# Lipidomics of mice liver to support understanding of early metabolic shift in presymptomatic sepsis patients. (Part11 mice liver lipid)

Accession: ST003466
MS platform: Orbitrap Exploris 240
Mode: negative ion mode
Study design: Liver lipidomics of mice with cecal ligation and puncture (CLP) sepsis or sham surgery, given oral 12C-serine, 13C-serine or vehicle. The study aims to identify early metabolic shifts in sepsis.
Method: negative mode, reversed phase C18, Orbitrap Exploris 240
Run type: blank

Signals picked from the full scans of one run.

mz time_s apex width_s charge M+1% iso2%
452.863 395 4.0e4 42 - - -
243.947 395 3.4e4 8 - - -
938.489 395 3.2e4 5 - - -
598.373 396 4.6e4 6 - - -
616.839 396 3.1e4 45 - - -
208.937 396 2.9e4 20 - - -
214.849 396 2.7e4 15 - - -
544.839 396 2.7e4 16 - - -
656.808 396 3.0e4 5 - - -
496.103 396 3.0e4 47 - - -
718.784 397 2.9e4 14 - - -
248.849 397 2.8e4 37 - - -
467.189 397 2.7e4 6 - - -
424.843 397 2.5e4 19 - - -
318.852 398 3.4e4 24 - - -
391.031 398 2.6e4 4 - - -
371.900 398 2.5e4 9 - - -
352.854 398 4.5e4 11 - - -
440.909 398 3.6e4 100 - - -
328.880 398 2.7e4 13 - - -
842.795 399 2.5e4 5 - - -
253.960 400 3.6e4 19 - - -
347.020 401 2.6e4 5 - - -
530.866 402 3.9e4 42 - - -
836.778 402 3.4e4 15 - - -
784.765 402 2.5e4 7 - - -
656.811 403 2.6e4 5 - - -
634.763 404 2.9e4 7 - - -
273.827 404 3.1e4 11 - - -
322.905 404 2.6e4 13 - - -
461.115 404 2.6e4 26 - - -
280.905 405 4.0e4 22 - - -
324.942 405 3.3e4 20 - - -
593.853 405 2.8e4 11 - - -
322.845 406 3.3e4 9 - - -
774.744 406 3.3e4 16 - - -
260.932 406 2.7e4 7 - - -
618.222 406 2.6e4 11 - - -
374.846 406 3.8e4 4 - - -
324.882 406 2.7e4 12 - - -
246.853 406 2.5e4 11 - - -
544.839 407 2.9e4 26 - - -
630.805 407 2.6e4 13 - - -
219.950 407 5.2e4 7 - - -
257.956 407 3.7e4 7 - - -
258.952 407 3.6e4 18 - - -
640.838 407 3.1e4 3 - - -
706.759 407 3.0e4 17 - - -
606.195 407 2.8e4 14 - - -
684.826 408 3.9e4 21 - - -
427.858 408 3.5e4 27 - - -
243.947 408 2.5e4 16 - - -
291.200 409 3.0e4 29 - - -
212.786 409 2.7e4 12 - - -
514.833 409 4.6e4 7 - - -
616.224 409 3.5e4 14 - - -
702.809 410 4.1e4 41 - - -
758.765 410 3.3e4 19 - - -
452.863 410 3.1e4 13 - - -
312.857 410 2.7e4 11 - - -
401.882 410 2.5e4 17 - - -
740.546 410 2.4e4 6 - - -
650.795 412 3.6e4 5 - - -
222.842 412 2.5e4 8 - - -
371.901 412 3.0e4 7 - - -
388.874 412 2.9e4 60 - - -
260.983 412 2.7e4 11 - - -
910.719 412 2.5e4 3 - - -
362.934 413 5.0e4 27 - - -
328.881 414 3.3e4 80 - - -
231.871 414 3.0e4 11 - - -
333.895 414 2.5e4 5 - - -
568.832 415 2.7e4 13 - - -
690.779 415 2.6e4 9 - - -
836.777 416 3.6e4 10 - - -
690.843 416 3.0e4 10 - - -
764.780 416 3.7e4 7 - - -
508.816 416 3.6e4 10 - - -
658.819 416 2.6e4 11 - - -
525.866 417 4.1e4 75 - - -
588.821 417 3.9e4 31 - - -
216.937 417 3.6e4 30 - - -
227.495 417 2.6e4 37 - - -
233.155 417 2.7e4 17 - - -
590.834 418 3.5e4 17 - - -
424.843 418 2.6e4 19 - - -
650.803 418 2.6e4 8 - - -
272.959 419 3.5e4 64 - - -
306.858 419 3.3e4 21 - - -
391.031 419 3.1e4 13 - - -
444.106 419 2.7e4 5 - - -
340.203 419 2.7e4 18 - - -
912.595 419 4.3e4 8 - - -
248.849 419 2.9e4 14 - - -
571.852 420 2.5e4 7 - - -
616.224 421 2.8e4 39 - - -
227.796 421 2.8e4 21 - - -
790.782 421 2.7e4 6 - - -
772.609 421 3.4e4 5 - - -
530.807 421 2.4e4 7 - - -
